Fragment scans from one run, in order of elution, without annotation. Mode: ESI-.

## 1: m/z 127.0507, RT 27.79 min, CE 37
[126.9051, 100] / [127.0484, 1]

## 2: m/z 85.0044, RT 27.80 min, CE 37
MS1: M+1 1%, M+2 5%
[57.9932, 6] / [72.4313, 8] / [77.6784, 5] / [85.0045, 100]

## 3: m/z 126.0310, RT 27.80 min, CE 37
[70.6605, 60] / [72.4633, 100] / [72.5191, 57] / [83.6643, 57] / [98.7607, 60]

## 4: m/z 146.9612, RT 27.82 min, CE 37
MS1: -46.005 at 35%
[61.5074, 65] / [73.1440, 100] / [76.1773, 71] / [78.6885, 78] / [125.1091, 75]
[130.8428, 75] / [140.8166, 72]

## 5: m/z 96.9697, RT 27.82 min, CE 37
[53.7027, 9] / [57.1221, 9] / [69.2107, 9] / [78.9590, 100] / [89.3815, 10]
[89.3886, 9]

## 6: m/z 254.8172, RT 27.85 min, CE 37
[65.8164, 5] / [74.7139, 5] / [104.4678, 4] / [124.0872, 4] / [126.9052, 100]
[254.8176, 8]

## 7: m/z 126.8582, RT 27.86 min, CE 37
[126.9051, 100]

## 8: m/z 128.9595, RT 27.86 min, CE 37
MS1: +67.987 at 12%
[54.3778, 98] / [60.0986, 100] / [106.0297, 90]

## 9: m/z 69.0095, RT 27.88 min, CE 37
[65.9293, 45] / [69.0095, 100]

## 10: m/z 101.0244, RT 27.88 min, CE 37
[84.9511, 100]

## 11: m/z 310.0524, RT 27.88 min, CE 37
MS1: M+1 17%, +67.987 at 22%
[68.0586, 67] / [68.9668, 56] / [102.0558, 90] / [170.0424, 95] / [174.0774, 100]

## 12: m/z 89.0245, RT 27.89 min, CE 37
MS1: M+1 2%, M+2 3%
[71.1281, 17] / [72.4279, 40] / [72.6698, 18] / [77.8411, 18] / [89.0245, 100]

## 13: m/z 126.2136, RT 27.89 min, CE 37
[58.6121, 42] / [71.6894, 100] / [126.2107, 56]

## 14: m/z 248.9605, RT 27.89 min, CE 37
[98.9490, 100] / [126.9050, 10]

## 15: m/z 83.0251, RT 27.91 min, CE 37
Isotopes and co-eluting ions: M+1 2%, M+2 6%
[52.2160, 5] / [72.4129, 10] / [83.0252, 100]

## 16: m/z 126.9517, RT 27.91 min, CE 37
[126.9052, 100] / [127.0514, 1]

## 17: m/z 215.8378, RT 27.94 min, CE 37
[95.8956, 5] / [123.1320, 6] / [126.9054, 41] / [215.8380, 100]

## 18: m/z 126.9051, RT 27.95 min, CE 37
[126.9051, 100]

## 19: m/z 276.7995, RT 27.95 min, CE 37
[126.9051, 100] / [276.7993, 85]

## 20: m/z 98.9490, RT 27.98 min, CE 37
[82.9542, 4] / [98.9491, 100]

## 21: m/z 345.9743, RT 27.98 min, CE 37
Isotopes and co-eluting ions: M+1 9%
[59.4792, 39] / [67.8828, 41] / [100.9462, 100] / [170.7381, 37]

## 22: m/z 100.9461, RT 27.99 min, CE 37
[84.9512, 5] / [100.9462, 100]

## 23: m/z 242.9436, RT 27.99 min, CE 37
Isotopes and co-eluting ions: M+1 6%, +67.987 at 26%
[58.2671, 4] / [72.3923, 7] / [118.9664, 22] / [146.9613, 66] / [174.9564, 100]

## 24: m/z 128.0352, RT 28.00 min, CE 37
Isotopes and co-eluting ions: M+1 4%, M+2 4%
[53.7547, 14] / [56.3064, 16] / [96.7357, 16] / [105.9818, 16] / [128.0358, 100]

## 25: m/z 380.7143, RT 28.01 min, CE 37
[71.1357, 2] / [126.9051, 100] / [380.7155, 12]

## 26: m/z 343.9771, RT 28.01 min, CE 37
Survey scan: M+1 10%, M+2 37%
[78.8896, 13] / [84.9905, 10] / [98.9492, 100] / [103.1298, 9] / [126.9061, 14]
[199.1054, 12] / [232.0621, 9] / [316.0784, 9]

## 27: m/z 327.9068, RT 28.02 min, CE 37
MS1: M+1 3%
[126.9052, 100]

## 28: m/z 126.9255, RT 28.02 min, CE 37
[126.9051, 100] / [127.0491, 1]

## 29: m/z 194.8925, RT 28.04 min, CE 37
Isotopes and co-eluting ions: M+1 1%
[71.2523, 3] / [126.9051, 100] / [194.8930, 4]

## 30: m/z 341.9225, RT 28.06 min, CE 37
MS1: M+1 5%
[72.4212, 3] / [126.9051, 100]

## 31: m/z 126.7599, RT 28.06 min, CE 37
[126.9050, 100] / [127.0483, 1]

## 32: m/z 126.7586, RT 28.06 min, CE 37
[126.9051, 100] / [127.0491, 1]

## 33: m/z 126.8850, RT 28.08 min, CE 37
[126.9051, 100] / [127.0513, 1]

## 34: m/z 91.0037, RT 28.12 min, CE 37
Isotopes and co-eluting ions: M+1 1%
[72.7964, 100] / [82.9950, 71]

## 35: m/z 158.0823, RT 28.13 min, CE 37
[72.0455, 100]

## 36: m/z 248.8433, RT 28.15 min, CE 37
[98.9491, 100] / [126.9051, 11] / [248.8433, 17]

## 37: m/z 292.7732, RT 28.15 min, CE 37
[100.9809, 2] / [126.9050, 100] / [209.2332, 2] / [292.7739, 31]

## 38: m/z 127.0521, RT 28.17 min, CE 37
[126.9052, 100]

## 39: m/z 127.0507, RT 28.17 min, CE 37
[126.9051, 100]

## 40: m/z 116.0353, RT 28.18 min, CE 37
[61.6286, 56] / [72.3742, 81] / [82.8907, 52] / [89.0144, 100] / [91.8334, 50]

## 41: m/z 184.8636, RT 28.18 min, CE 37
[60.3532, 7] / [61.6152, 5] / [61.7756, 6] / [73.3092, 6] / [82.8105, 5]
[126.9049, 100] / [184.8637, 33]

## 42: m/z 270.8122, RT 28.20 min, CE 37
[72.4033, 2] / [126.9051, 100] / [270.8126, 2]

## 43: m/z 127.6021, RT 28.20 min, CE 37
[54.0283, 95] / [72.9407, 100]

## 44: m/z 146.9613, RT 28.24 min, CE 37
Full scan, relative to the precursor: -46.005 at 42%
[57.4354, 44] / [67.2142, 52] / [68.3120, 50] / [72.4321, 100] / [89.2730, 45]
[90.2815, 47] / [116.2741, 51] / [126.7064, 56]

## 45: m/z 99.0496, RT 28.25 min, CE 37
[82.9543, 100]

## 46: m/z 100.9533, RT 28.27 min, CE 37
[84.9512, 100]

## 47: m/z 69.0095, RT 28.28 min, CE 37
[68.9960, 36] / [69.0096, 100]

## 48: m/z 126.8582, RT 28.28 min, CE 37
[126.9052, 100] / [127.0492, 1]

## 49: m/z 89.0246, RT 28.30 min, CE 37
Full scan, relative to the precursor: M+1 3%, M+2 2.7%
[59.5505, 19] / [73.0177, 34] / [76.8450, 20] / [79.1618, 20] / [89.0244, 100]

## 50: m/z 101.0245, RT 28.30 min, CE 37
[84.9512, 100]

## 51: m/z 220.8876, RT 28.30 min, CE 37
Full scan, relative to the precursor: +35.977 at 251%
[97.4240, 4] / [98.9490, 100] / [117.9457, 4] / [180.9117, 5] / [191.5008, 5]

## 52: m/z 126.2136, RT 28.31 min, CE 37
[59.9522, 20] / [71.6884, 100] / [80.8007, 24] / [86.5090, 25] / [122.5970, 25]
[126.2109, 34]

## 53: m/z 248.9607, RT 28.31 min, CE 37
[98.9491, 100] / [126.9051, 11]

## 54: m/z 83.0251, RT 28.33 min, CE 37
[50.3476, 7] / [52.2228, 7] / [72.8190, 13] / [83.0251, 100]

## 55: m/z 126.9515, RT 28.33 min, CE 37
[126.9052, 100]

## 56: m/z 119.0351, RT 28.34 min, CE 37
[54.7693, 46] / [62.1301, 45] / [72.3781, 100] / [89.4869, 43]

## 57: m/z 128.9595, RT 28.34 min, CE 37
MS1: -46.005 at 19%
[75.0722, 100]

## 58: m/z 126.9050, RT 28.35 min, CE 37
[126.9051, 100]

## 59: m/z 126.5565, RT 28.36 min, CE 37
[126.9051, 100] / [127.0490, 1]

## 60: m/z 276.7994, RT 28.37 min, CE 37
[126.9052, 100] / [276.7996, 88]

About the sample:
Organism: Mus musculus
MS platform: Thermo Q Exactive Plus Orbitrap
Preparation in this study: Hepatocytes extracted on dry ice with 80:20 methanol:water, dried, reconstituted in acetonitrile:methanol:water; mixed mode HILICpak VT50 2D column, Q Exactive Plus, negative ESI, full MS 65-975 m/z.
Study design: Primary hepatocytes from GLS2 knockout and wild-type mice were compared after a glutamine-free period and 60 min of glutamine resupply. The aim was to find metabolite features altered by GLS2 loss and to test a retention time prediction model for identifying them.
Time: 60 min after glutamine
Material: primary hepatocytes
Treatment: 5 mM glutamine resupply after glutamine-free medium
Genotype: wild type
Project: GLS2KO vs WT mouse hepatocytes
